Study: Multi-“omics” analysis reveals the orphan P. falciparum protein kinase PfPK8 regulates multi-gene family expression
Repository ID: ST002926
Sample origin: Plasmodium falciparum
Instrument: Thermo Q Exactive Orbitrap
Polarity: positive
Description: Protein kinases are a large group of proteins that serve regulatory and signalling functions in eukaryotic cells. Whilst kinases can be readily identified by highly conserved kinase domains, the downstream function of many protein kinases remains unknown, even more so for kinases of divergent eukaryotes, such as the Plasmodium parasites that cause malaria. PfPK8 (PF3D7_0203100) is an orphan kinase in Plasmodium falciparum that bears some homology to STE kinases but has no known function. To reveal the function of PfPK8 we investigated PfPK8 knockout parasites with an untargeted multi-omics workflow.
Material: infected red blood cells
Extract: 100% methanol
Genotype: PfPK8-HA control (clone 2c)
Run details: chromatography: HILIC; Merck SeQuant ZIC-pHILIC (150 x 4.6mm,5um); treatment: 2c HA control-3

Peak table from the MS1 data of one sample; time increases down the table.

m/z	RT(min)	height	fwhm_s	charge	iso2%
239.199	9.24	8.2e5	10	-	-
413.206	9.24	7.6e5	27	-	-
162.076	9.24	1.7e5	8	-	-
114.091	9.24	1.2e5	13	-	-
250.188	9.26	3.2e5	8	-	-
259.165	9.28	1.1e6	89	-	-
477.278	9.28	9.1e5	4	-	-
175.108	9.28	3.5e5	8	-	-
260.149	9.28	3.0e5	13	-	-
212.085	9.29	1.9e5	10	-	-
568.159	9.29	1.3e5	8	-	-
298.151	9.32	4.6e5	8	-	-
161.096	9.35	3.3e5	8	-	-
451.197	9.35	3.0e5	7	-	-
493.244	9.37	3.6e5	10	-	-
230.140	9.37	2.4e5	7	-	-
788.548	9.37	1.5e5	8	1	-
227.677	9.39	1.7e5	6	-	-
343.176	9.39	1.3e5	5	-	-
652.333	9.40	4.7e5	16	-	-
255.145	9.40	4.4e5	24	-	-
245.149	9.40	3.6e5	22	-	-
964.390	9.40	2.9e5	8	-	-
284.221	9.40	2.6e5	14	-	-
414.234	9.42	1.2e6	19	-	-
477.297	9.42	7.0e5	14	-	-
331.756	9.42	2.5e5	13	-	-
219.097	9.48	6.7e5	9	-	-
101.071	9.48	4.1e5	7	-	-
300.204	9.48	3.9e5	6	-	-
413.789	9.48	3.5e5	28	-	-
845.342	9.48	3.1e5	20	-	-
719.299	9.48	1.7e5	4	-	-
299.220	9.50	5.8e5	7	-	-
697.541	9.50	4.7e5	6	-	-
221.095	9.51	3.8e5	6	-	-
224.128	9.51	2.9e5	18	-	-
883.608	9.53	3.9e5	6	-	-
415.239	9.53	3.5e5	7	-	-
1193.498	9.55	3.0e5	5	-	-
200.200	9.55	1.9e5	8	-	-
409.211	9.56	2.8e5	25	-	-
136.062	9.59	8.1e5	10	-	-
116.070	9.59	1.7e5	10	-	-
1191.498	9.61	6.0e5	15	-	-
340.302	9.61	5.4e5	10	-	-
198.148	9.62	2.1e5	7	-	-
88.076	9.64	6.0e5	10	-	-
212.085	9.64	1.9e5	10	-	-
104.107	9.64	1.4e5	28	-	-
225.098	9.65	6.6e5	27	-	-
954.901	9.65	6.4e5	9	-	-
344.201	9.65	4.7e5	14	-	-
484.243	9.65	2.6e5	14	-	-
177.091	9.65	1.8e5	11	-	-
242.115	9.67	2.3e5	9	-	-
387.187	9.67	1.9e5	10	-	-
239.003	9.69	1.1e6	24	-	-
239.196	9.69	1.1e6	17	-	-
239.051	9.69	8.9e5	19	-	-
834.853	9.70	8.6e5	36	-	-
299.712	9.70	4.1e5	10	-	-
250.119	9.70	3.8e5	13	-	-
284.221	9.70	1.6e5	8	-	-
239.208	9.72	8.8e5	12	-	-
374.236	9.72	7.7e5	20	-	-
113.107	9.72	1.9e5	16	-	-
1192.498	9.73	7.2e5	15	-	-
312.265	9.73	2.1e5	7	-	-
976.385	9.75	7.9e5	30	-	-
277.230	9.75	5.1e5	8	-	-
144.982	9.76	1.1e6	134	-	-
734.568	9.76	6.6e5	18	-	-
746.511	9.76	2.3e5	10	-	-
239.008	9.78	1.3e6	19	-	-
116.070	9.78	1.5e5	8	-	-
104.107	9.78	1.4e5	12	-	-
239.202	9.80	1.3e6	24	-	-
1073.451	9.80	8.3e5	16	-	-
477.316	9.80	5.9e5	23	-	-
331.756	9.80	5.0e5	10	-	-
582.298	9.80	4.5e5	19	-	-
477.074	9.80	3.1e5	8	-	-
240.133	9.81	5.3e5	6	-	-
477.095	9.81	4.7e5	11	-	-
753.258	9.81	4.2e5	17	-	-
763.603	9.81	2.1e5	11	-	-
179.106	9.83	5.4e5	5	-	-
224.128	9.83	1.8e5	13	-	-
1072.952	9.84	6.4e5	17	-	-
230.139	9.84	3.7e5	8	-	-
299.220	9.84	1.8e5	6	-	-
218.138	9.86	3.4e5	11	-	-
169.086	9.86	3.2e5	9	-	-
477.478	9.86	2.5e5	17	-	-
234.134	9.86	2.0e5	12	-	-
101.071	9.86	1.7e5	11	-	-
738.287	9.87	8.3e5	23	1	-
451.197	9.87	4.0e5	9	-	-
144.138	9.87	3.8e5	12	-	-
242.115	9.87	1.9e5	10	-	-
413.289	9.89	6.4e5	12	-	-
251.183	9.89	4.1e5	8	-	-
221.095	9.89	3.8e5	19	-	-
216.159	9.89	2.2e5	26	-	-
244.154	9.89	1.9e5	6	-	-
146.980	9.91	4.5e5	26	-	-
319.140	9.91	3.7e5	6	-	-
964.892	9.91	3.5e5	10	-	-
787.668	9.91	1.6e5	6	-	-
312.265	9.92	4.0e5	8	-	-
845.341	9.92	3.5e5	9	-	-
526.373	9.92	2.0e5	9	-	-
923.898	9.95	5.0e5	14	-	-
88.075	9.95	4.6e5	7	-	-
1072.449	9.97	7.3e5	33	-	-
509.417	9.97	6.3e5	19	-	-
423.235	9.97	4.0e5	4	-	-
477.297	9.98	1.1e6	15	-	-
657.297	9.98	6.0e5	15	-	-
340.216	9.98	4.8e5	11	-	-
249.108	10.00	3.9e5	19	-	-
212.121	10.00	3.8e5	14	-	-
719.301	10.00	2.0e5	18	-	-
804.348	10.01	1.0e6	11	-	-
213.098	10.01	9.1e5	7	-	-
152.037	10.01	5.3e5	11	-	-
402.267	10.01	5.0e5	7	-	-
214.090	10.01	4.9e5	5	-	-
685.800	10.01	4.2e5	9	-	-
116.071	10.01	1.9e5	21	-	-
229.155	10.01	1.8e5	12	-	-
284.221	10.01	1.6e5	7	-	-
656.299	10.03	1.3e6	21	-	-
100.076	10.03	9.2e5	57	-	-
893.393	10.03	3.6e5	19	-	-
341.764	10.05	7.5e5	12	-	-
924.398	10.05	3.7e5	21	-	-
259.282	10.05	2.5e5	5	-	-
746.510	10.05	2.3e5	9	-	-
845.344	10.06	3.5e5	4	-	-
804.850	10.08	7.0e5	8	2	-
241.154	10.08	6.5e5	12	-	-
685.299	10.08	6.3e5	14	-	-
104.070	10.08	3.9e5	9	-	-
166.050	10.08	3.7e5	7	-	-
244.154	10.08	1.8e5	9	-	-
138.054	10.08	1.5e5	8	-	-
200.097	10.09	8.3e5	13	-	-
271.319	10.09	8.1e5	35	-	-
923.396	10.09	6.3e5	16	-	-
137.055	10.09	5.8e5	6	-	-
299.712	10.09	2.2e5	17	-	-
212.085	10.09	2.0e5	9	-	-
786.599	10.09	1.8e5	7	-	-
399.188	10.11	3.8e5	7	-	-
1191.998	10.11	3.7e5	12	-	-
441.344	10.11	1.6e5	8	-	-
331.254	10.13	6.0e5	16	-	-
348.257	10.14	4.6e5	7	-	-
406.353	10.14	4.6e5	9	-	-
299.220	10.14	4.0e5	20	-	-
131.118	10.14	2.0e5	23	-	-
302.124	10.16	1.2e6	9	-	-
273.084	10.16	7.0e5	9	-	-
357.283	10.16	4.3e5	13	-	-
791.562	10.16	2.1e5	10	-	-
312.265	10.16	1.7e5	13	-	-
138.043	10.17	9.0e5	11	-	-
137.031	10.17	6.3e5	9	-	-
451.197	10.19	4.3e5	8	-	-
250.119	10.19	3.4e5	13	-	-
119.035	10.19	1.7e5	7	-	-
224.128	10.22	2.6e5	16	-	-
171.101	10.22	2.3e5	13	-	-
549.747	10.24	8.1e5	7	2	-
88.075	10.24	5.1e5	9	-	-
250.188	10.24	3.4e5	13	-	-
697.540	10.24	2.3e5	7	-	-
188.128	10.24	1.7e5	4	-	-
500.190	10.25	4.4e5	8	-	-
239.196	10.27	8.9e5	14	-	-
880.380	10.27	5.3e5	14	-	-
171.113	10.28	6.1e5	11	-	-
121.084	10.28	2.5e5	8	-	-
244.154	10.28	2.4e5	13	-	-
166.101	10.30	2.3e5	12	-	-
715.355	10.30	2.2e5	6	-	-
234.133	10.30	2.0e5	20	-	-
526.372	10.31	2.2e5	10	-	-
412.796	10.33	4.9e5	11	-	-
239.166	10.33	4.2e5	10	-	-
188.111	10.33	4.2e5	13	-	-
477.316	10.36	7.3e5	14	-	-
235.689	10.36	6.5e5	11	-	-
413.789	10.36	3.1e5	17	-	-
224.128	10.39	5.9e5	6	-	-
299.137	10.39	2.2e5	7	-	-
195.102	10.41	1.1e6	169	-	-
112.050	10.41	7.6e5	4	-	-
